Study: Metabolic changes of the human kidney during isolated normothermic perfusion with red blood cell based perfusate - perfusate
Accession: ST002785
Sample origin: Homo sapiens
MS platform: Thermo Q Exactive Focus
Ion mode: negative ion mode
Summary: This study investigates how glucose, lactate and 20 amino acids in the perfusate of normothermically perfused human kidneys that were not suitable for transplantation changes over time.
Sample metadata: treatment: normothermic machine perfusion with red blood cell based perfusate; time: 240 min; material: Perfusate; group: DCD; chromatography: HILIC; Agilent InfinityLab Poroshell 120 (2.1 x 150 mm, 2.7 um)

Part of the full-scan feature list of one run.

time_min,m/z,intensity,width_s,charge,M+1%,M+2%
10.69,257.087,3.6e4,8,-,-,-
10.70,98.972,8.6e4,26,-,-,-
10.70,245.075,6.6e4,10,-,-,-
10.70,153.032,2.9e4,21,-,-,-
10.71,96.986,3.8e4,2,-,-,-
10.72,122.033,4.7e4,3,-,-,-
10.73,189.013,2.4e5,8,-,-,-
10.73,235.954,1.3e5,55,-,-,-
10.73,221.067,3.8e4,67,-,-,-
10.73,203.092,3.7e4,20,-,-,-
10.74,290.037,2.1e5,8,-,-,-
10.74,272.086,5.4e4,8,-,-,-
10.74,284.098,5.3e4,9,-,-,-
10.74,122.032,4.3e4,2,-,-,-
10.75,96.986,3.9e4,10,-,-,-
10.77,278.000,1.4e5,8,-,-,-
10.77,203.056,1.2e5,13,-,-,-
10.77,258.071,1.1e5,6,-,-,-
10.77,272.026,6.1e4,8,-,-,-
10.77,173.093,5.7e4,30,-,-,-
10.77,230.039,5.7e4,8,-,-,-
10.77,119.070,4.7e4,13,-,-,-
10.77,231.060,2.6e5,6,1,7,-
10.77,216.024,1.6e5,7,-,-,-
10.77,122.033,4.9e4,2,-,-,-
10.77,305.011,4.4e4,7,-,-,-
10.77,250.104,4.3e4,11,-,-,-
10.77,182.068,4.3e4,44,-,-,-
10.77,279.997,3.8e4,6,-,-,-
10.77,217.072,3.4e4,24,-,-,-
10.77,125.900,3.1e4,4,-,-,-
10.78,200.023,8.6e4,9,-,-,-
10.78,144.028,7.4e4,10,-,-,-
10.78,317.048,6.9e4,6,-,-,-
10.78,201.077,4.3e4,18,-,-,-
10.78,331.063,3.0e4,6,-,-,-
10.78,285.081,2.9e4,6,-,-,-
10.78,114.020,6.9e4,17,-,-,-
10.78,233.103,3.5e4,19,-,-,-
10.78,219.087,3.2e4,14,-,-,-
10.79,173.045,9.2e4,16,-,-,-
10.79,157.014,2.8e4,29,-,-,-
10.80,189.077,7.8e4,12,-,-,-
10.80,187.061,4.5e4,28,-,-,-
10.80,263.114,3.9e4,15,-,-,-
10.80,413.103,3.7e4,9,-,-,-
10.80,158.046,1.4e5,14,-,-,-
10.80,113.036,1.2e5,15,-,-,-
10.80,200.033,6.5e4,6,-,-,-
10.80,187.025,4.9e4,26,-,-,-
10.80,217.064,4.5e4,6,-,-,-
10.80,122.033,4.2e4,2,-,-,-
10.80,214.022,3.8e4,25,-,-,-
10.80,194.042,3.1e4,4,-,-,-
10.80,213.049,3.0e4,12,-,-,-
10.81,186.038,1.5e5,14,-,-,-
10.81,132.030,1.2e5,7,-,-,-
10.81,159.030,6.1e4,12,-,-,-
10.81,161.009,5.6e4,10,-,-,-
10.81,161.913,4.2e4,4,-,-,-
10.81,237.949,3.7e4,18,-,-,-
10.82,159.970,8.4e4,6,-,-,-
10.82,292.115,7.4e4,4,-,-,-
10.82,132.027,4.9e4,7,-,-,-
10.82,202.072,4.8e4,5,-,-,-
10.82,143.915,4.5e4,51,-,-,-
10.82,141.960,4.0e4,6,-,-,-
10.82,228.015,3.8e4,7,-,-,-
10.82,188.017,3.2e4,12,-,-,-
10.82,138.971,1.6e5,5,-,-,-
10.82,152.033,1.1e5,6,-,-,-
10.82,202.012,9.3e4,3,-,-,-
10.82,157.986,5.7e4,4,-,-,-
10.82,106.039,3.8e4,13,-,-,-
10.82,235.896,3.1e4,3,-,-,-
10.83,203.960,1.4e5,6,-,-,-
10.83,175.025,1.0e5,12,-,-,-
10.83,218.067,8.5e4,6,-,-,-
10.83,272.063,6.3e4,54,-,-,-
10.83,232.046,5.7e4,13,-,-,-
10.83,202.946,3.7e4,32,-,-,-
10.83,125.900,3.5e4,6,-,-,-
10.83,238.942,1.3e5,5,-,-,-
10.83,160.025,1.2e5,10,-,-,-
10.83,189.040,7.8e4,14,-,-,-
10.83,284.920,4.0e4,26,-,-,-
10.83,289.104,3.8e4,4,-,-,-
10.83,222.947,3.8e4,5,-,-,-
10.83,237.894,3.4e4,3,-,-,-
10.84,195.906,2.2e5,7,-,-,-
10.84,174.041,1.7e5,6,-,-,-
10.84,205.035,1.3e5,10,-,-,-
10.84,172.968,1.0e5,5,-,-,-
10.84,272.826,6.4e4,5,-,-,-
10.84,192.911,6.3e4,7,-,-,-
10.84,343.995,4.8e4,4,-,-,-
10.84,257.016,4.2e4,5,-,-,-
10.84,272.883,3.0e4,5,-,-,-
10.85,274.824,6.8e4,5,-,-,-
10.85,418.132,6.3e4,10,-,-,-
10.85,173.072,6.1e4,100,-,-,-
10.85,276.988,4.6e4,5,-,-,-
10.85,195.915,4.3e4,5,-,-,-
10.85,245.971,4.1e4,5,-,-,-
10.85,252.876,3.7e4,5,-,-,-
10.85,105.032,3.0e4,11,-,-,-
10.85,196.903,4.7e4,8,-,-,-
10.85,190.036,4.3e4,6,-,-,-
10.85,265.148,4.2e4,14,-,-,-
10.85,250.878,3.9e4,4,-,-,-
10.85,216.994,3.6e4,5,-,-,-
10.86,165.040,8.3e4,47,-,-,-
10.86,186.986,6.4e4,16,-,-,-
10.86,158.009,5.0e4,13,-,-,-
10.86,240.000,4.5e4,6,-,-,-
10.86,228.876,3.2e4,4,-,-,-
10.87,272.893,6.7e4,7,-,-,-
10.87,311.168,4.0e4,14,-,-,-
10.87,122.033,3.7e4,4,-,-,-
10.88,182.997,1.2e5,18,-,-,-
10.88,223.046,4.8e4,5,-,-,-
10.88,325.184,3.5e4,13,-,-,-
10.88,195.992,3.0e4,8,-,-,-
10.88,195.051,1.7e5,54,-,-,-
10.88,185.989,4.0e4,7,-,-,-
10.89,166.980,2.9e4,4,-,-,-
10.89,140.986,4.8e4,5,-,-,-
10.90,123.027,5.3e4,82,-,-,-
10.90,657.067,3.5e4,14,1,50,-
10.91,220.119,7.5e4,11,-,-,-
10.91,164.039,3.9e4,19,-,-,-
10.94,369.982,2.5e5,11,-,-,-
10.94,452.045,5.8e4,10,-,-,-
10.94,258.005,3.1e4,6,-,-,-
10.94,166.980,3.0e4,9,-,-,-
10.94,443.998,2.9e4,2,-,-,-
10.95,135.030,7.4e4,10,-,-,-
10.95,122.032,3.4e4,4,-,-,-
10.96,635.086,1.8e5,11,1,56,-
10.96,119.071,3.9e4,6,-,-,-
10.97,465.971,4.3e4,10,-,-,-
10.97,464.973,2.9e4,10,-,-,-
10.97,697.008,1.7e5,9,-,-,-
10.97,696.010,1.7e5,8,-,-,-
10.97,125.900,4.3e4,11,-,-,-
10.97,347.823,3.0e4,6,-,-,-
10.97,471.048,2.9e4,8,-,-,-
10.98,317.040,1.0e5,11,-,-,-
10.98,316.541,6.2e4,10,-,-,-
10.99,698.007,1.0e5,8,1,40,-
11.00,634.088,1.5e5,11,-,-,-
11.00,457.029,4.7e4,8,-,-,-
11.00,706.111,4.5e4,11,-,-,-
11.00,302.005,4.2e4,8,-,-,-
11.00,96.986,3.1e4,4,-,-,-
11.00,348.174,3.0e4,5,-,-,-
11.00,175.994,5.0e4,11,-,-,-
11.00,176.933,4.2e4,5,-,-,-
11.00,637.085,3.7e4,11,-,-,-
11.00,328.991,3.6e4,5,-,-,-
11.00,347.826,3.0e4,4,-,-,-
11.01,138.074,4.5e4,10,-,-,-
11.01,252.915,9.9e4,6,-,-,-
11.01,695.011,8.3e4,9,-,-,-
11.01,282.962,6.3e4,8,-,-,-
11.01,196.885,6.2e4,6,-,-,-
11.01,317.539,4.4e4,10,-,-,-
11.01,316.034,3.6e4,4,-,-,-
11.02,128.035,2.4e5,37,-,-,-
11.02,194.927,1.8e5,5,-,-,-
11.02,188.056,1.2e5,15,-,-,-
11.02,344.006,9.5e4,10,-,-,-
11.02,444.177,9.0e4,9,1,19,-
11.02,505.101,5.8e4,5,1,47,43
11.02,239.094,3.5e4,13,-,-,-
11.02,155.081,3.1e4,7,-,-,-
11.02,122.033,3.1e4,5,-,-,-
11.02,494.056,2.9e4,5,-,-,-
11.03,368.985,1.9e5,12,-,-,-
11.03,156.088,1.6e5,10,-,-,-
11.03,155.078,1.4e5,8,-,-,-
11.03,139.080,8.1e4,13,-,-,-
11.03,445.968,6.5e4,8,-,-,-
11.03,433.132,5.2e4,7,-,-,-
11.03,270.868,4.7e4,4,-,-,-
11.03,175.937,3.7e4,6,-,-,-
11.03,707.110,3.0e4,10,-,-,-
11.03,173.499,2.2e5,11,-,-,-
11.03,148.991,1.2e5,12,-,-,-
11.03,202.035,7.3e4,9,-,-,-
11.03,370.979,6.7e4,9,-,-,-
11.03,112.098,6.4e4,8,-,-,-
11.03,159.095,6.1e4,9,-,-,-
11.03,272.866,4.8e4,4,-,-,-
11.03,125.900,4.1e4,2,-,-,-
11.03,705.112,3.7e4,9,-,-,-
11.03,151.061,3.2e4,12,-,-,-
11.03,204.051,3.1e4,13,-,-,-
11.04,164.513,2.4e5,1,-,-,-
11.04,179.073,4.5e4,8,-,-,-
11.05,119.069,5.1e4,13,-,-,-
11.05,147.946,3.5e4,39,-,-,-
11.06,174.497,9.9e4,11,-,-,-
11.07,444.970,1.0e5,7,-,-,-
11.07,122.033,3.6e4,3,-,-,-
11.08,140.986,4.9e4,4,-,-,-
11.08,677.039,1.4e5,5,1,62,44
11.09,487.129,9.4e4,7,-,-,-
11.09,288.083,4.7e4,22,-,-,-
11.09,97.959,3.3e4,9,-,-,-
11.09,178.963,3.1e4,10,-,-,-
11.09,339.015,3.1e4,6,-,-,-
11.10,338.017,8.6e4,5,2,38,-
11.10,202.072,4.2e4,13,-,-,-
11.10,503.035,3.2e4,7,-,-,-
11.10,434.072,4.8e4,11,-,-,-
11.10,446.965,4.6e4,8,-,-,-
11.10,439.107,4.5e4,14,-,-,-
11.10,476.083,4.1e4,8,-,-,-
11.10,385.047,3.8e4,7,-,-,-
11.10,319.008,3.2e4,14,-,-,-
11.10,164.067,3.2e4,3,-,-,-
11.10,134.054,3.1e4,14,-,-,-
11.11,203.104,4.8e4,13,-,-,-
11.11,315.254,4.3e4,15,-,-,-
11.11,291.211,3.3e4,3,-,-,-
11.11,201.025,1.3e5,9,-,-,-
11.11,119.000,5.2e4,25,-,-,-
11.11,583.173,4.2e4,10,-,-,-
11.12,157.021,2.4e5,7,2,12,-
11.12,115.040,2.0e5,35,-,-,-
11.12,290.952,7.9e4,6,-,-,-
11.12,393.662,5.2e4,10,-,-,-
11.12,163.955,3.9e4,3,-,-,-
11.12,219.087,3.0e4,13,-,-,-
11.12,384.045,2.3e5,12,-,-,-
11.12,159.066,9.5e4,14,-,-,-
11.12,328.871,6.3e4,4,-,-,-
11.12,335.035,5.8e4,6,-,-,-
11.12,299.565,4.4e4,8,-,-,-
11.13,643.089,1.2e5,6,1,45,21
11.13,600.138,6.1e4,7,1,46,-
11.14,98.956,1.5e5,12,-,-,-
11.14,332.028,6.8e4,12,-,-,-
11.14,411.020,6.7e4,7,-,-,-
11.14,187.072,4.9e4,15,-,-,-
11.14,119.070,4.8e4,6,-,-,-
11.14,217.071,3.2e4,12,-,-,-
11.14,118.942,3.1e4,8,-,-,-
11.14,321.041,1.3e5,7,2,36,-
11.14,660.070,1.0e5,11,1,36,-
11.14,337.019,9.0e4,10,-,-,-
11.14,311.019,6.8e4,11,-,-,-
11.14,486.060,5.6e4,6,2,54,-
11.14,244.001,5.1e4,11,-,-,-
11.14,646.256,5.0e4,10,1,49,-
11.14,393.044,4.8e4,11,-,-,-
11.14,165.510,3.5e4,4,-,-,-
11.14,144.030,3.3e4,34,-,-,-
11.15,118.023,2.9e4,16,-,-,-
11.15,129.056,2.4e5,221,-,-,-
11.15,687.140,8.4e4,12,-,-,-
11.15,352.016,7.4e4,12,-,-,-
11.15,343.066,5.5e4,9,-,-,-
11.15,722.069,3.4e4,11,-,-,-
11.16,92.034,1.6e5,143,-,-,-
11.16,359.108,1.3e5,33,-,-,-
11.16,467.993,5.0e4,18,-,-,-
11.16,366.985,4.4e4,13,-,-,-
11.16,160.935,3.5e4,7,-,-,-
11.16,273.073,1.1e5,14,-,-,-
11.16,334.027,1.1e5,12,-,-,-
11.16,122.033,5.0e4,4,-,-,-
11.16,117.056,4.7e4,29,-,-,-
11.16,88.012,4.4e4,18,-,-,-
11.16,659.569,3.1e4,8,-,-,-
11.16,122.022,3.0e4,28,-,-,-
11.17,165.009,1.4e5,12,-,-,-
11.17,472.573,1.2e5,9,2,44,-
11.17,369.060,6.2e4,10,-,-,-
11.17,340.021,6.1e4,10,-,-,-
11.17,166.509,6.0e4,10,-,-,-
11.17,212.005,4.5e4,8,-,-,-
11.17,92.975,4.3e4,19,-,-,-
11.17,325.185,3.0e4,4,-,-,-
11.18,161.045,2.6e5,13,1,10,-
11.18,423.038,7.6e4,15,-,-,-
11.18,505.039,4.0e4,6,-,-,-
11.18,245.114,3.4e4,11,-,-,-
11.19,290.947,7.3e4,5,-,-,-
11.19,465.995,5.2e4,17,-,-,-
11.19,358.144,4.9e4,10,-,-,-
11.19,617.118,1.5e5,13,-,-,-
11.19,294.092,7.6e4,15,-,-,-
11.19,169.976,5.2e4,13,-,-,-
11.20,119.069,5.0e4,5,-,-,-
11.20,247.093,1.6e5,15,-,-,-
11.20,291.216,7.8e4,8,-,-,-
11.20,140.986,5.4e4,3,-,-,-
11.20,308.552,3.7e4,13,-,-,-
11.20,125.900,3.4e4,6,-,-,-
11.20,331.528,3.0e4,9,-,-,-
11.20,447.000,2.8e4,10,-,-,-
11.21,494.049,1.7e5,9,1,20,-
11.21,217.003,1.6e5,21,-,-,-
11.21,329.189,7.5e4,7,-,-,-
11.21,504.994,4.9e4,11,-,-,-
11.21,377.025,4.8e4,8,-,-,-
11.21,411.033,4.6e4,9,-,-,-
11.21,77.298,4.4e4,12,-,-,-
11.22,159.114,5.9e4,12,-,-,-
11.22,168.006,4.7e4,11,-,-,-
11.22,721.066,1.2e5,10,-,-,-
11.22,425.017,9.2e4,11,-,-,-
11.22,328.875,5.3e4,6,-,-,-
11.22,638.096,4.7e4,9,-,-,-
11.23,164.510,1.2e5,12,-,-,-
11.23,494.551,6.5e4,8,2,52,-
11.23,290.953,6.3e4,6,-,-,-
11.23,293.176,3.3e4,36,-,-,-
11.23,183.992,2.9e4,8,-,-,-
11.23,131.035,1.7e5,10,-,-,-
11.23,140.986,4.5e4,1,-,-,-
11.23,163.955,4.2e4,4,-,-,-
11.23,637.591,3.5e4,9,-,-,-
11.24,308.054,7.5e4,11,-,-,-
11.24,332.038,6.8e4,11,-,-,-
11.24,291.212,4.3e4,4,-,-,-
11.24,98.967,5.7e4,39,-,-,-
11.24,122.033,3.8e4,2,-,-,-
11.25,160.061,5.2e4,22,-,-,-
11.25,228.004,3.7e4,28,-,-,-
11.26,96.986,3.2e4,2,-,-,-
11.26,946.145,3.1e4,12,-,-,-
11.26,130.948,1.4e5,20,-,-,-
11.26,618.113,6.1e4,14,-,-,-
11.26,291.219,4.2e4,6,-,-,-
11.26,329.194,3.8e4,5,-,-,-
11.27,125.900,3.9e4,3,-,-,-
11.28,386.040,4.2e4,22,-,-,-
11.28,180.067,3.6e4,17,-,-,-
11.29,416.096,5.7e4,11,-,-,-
11.29,166.980,3.1e4,2,-,-,-
11.29,422.045,3.0e4,17,-,-,-
11.30,96.986,3.9e4,5,-,-,-
11.30,122.033,3.8e4,6,-,-,-
11.31,421.042,2.0e5,18,-,-,-
11.31,119.061,3.3e4,26,-,-,-
11.31,239.077,2.9e4,9,-,-,-
11.32,186.986,6.5e4,14,-,-,-
11.32,235.897,3.3e4,11,-,-,-
11.32,185.989,3.2e4,14,-,-,-
11.33,125.900,3.7e4,6,-,-,-
11.34,119.000,5.1e4,11,-,-,-
11.34,125.900,3.4e4,4,-,-,-
11.34,142.996,7.0e4,32,-,-,-
11.35,140.917,1.7e5,14,-,-,-
11.35,122.907,1.1e5,17,-,-,-
11.36,126.056,6.9e4,13,-,-,-
11.36,187.025,4.7e4,17,-,-,-
11.36,556.156,2.9e4,21,-,-,-
11.37,387.997,2.7e5,11,-,-,-
11.37,463.979,1.3e5,11,-,-,-
11.37,418.031,1.0e5,8,-,-,-
11.37,271.065,5.4e4,11,-,-,-
11.37,310.054,4.8e4,9,-,-,-
11.37,226.072,3.8e4,12,-,-,-
11.37,122.033,3.5e4,4,-,-,-
11.38,96.986,3.8e4,3,-,-,-
11.39,420.027,3.8e4,10,-,-,-
11.39,122.025,3.3e4,44,-,-,-
11.39,166.015,3.0e4,19,-,-,-
11.39,461.981,1.5e5,10,-,-,-
11.39,175.036,7.7e4,11,-,-,-
11.39,388.999,5.3e4,9,-,-,-
11.39,237.894,2.9e4,13,-,-,-
11.40,555.154,1.0e5,20,-,-,-
11.40,205.072,8.5e4,33,-,-,-
11.40,157.087,6.4e4,29,-,-,-
11.40,270.003,9.2e4,23,-,-,-
11.40,155.065,6.0e4,18,-,-,-
11.40,644.189,6.0e4,35,1,41,-
11.40,615.174,4.9e4,22,-,-,-
11.40,370.062,4.8e4,17,-,-,-
11.40,790.243,3.5e4,7,-,-,-
11.40,316.116,3.2e4,9,-,-,-
11.40,436.059,3.1e4,22,-,-,-
11.40,566.157,2.9e4,3,-,-,-
11.41,551.091,3.0e4,13,-,-,-
11.41,144.067,3.0e4,9,-,-,-
11.42,171.006,6.2e4,14,-,-,-
11.43,247.990,7.4e4,9,-,-,-
11.43,331.114,4.6e4,9,-,-,-
11.43,235.953,3.6e4,8,-,-,-
11.44,194.915,4.5e4,14,-,-,-
11.44,308.060,3.4e4,11,-,-,-
11.45,142.979,6.7e4,16,-,-,-
11.45,232.979,4.8e4,22,-,-,-
11.45,190.036,5.7e4,15,-,-,-
11.46,156.005,1.2e5,198,-,-,-
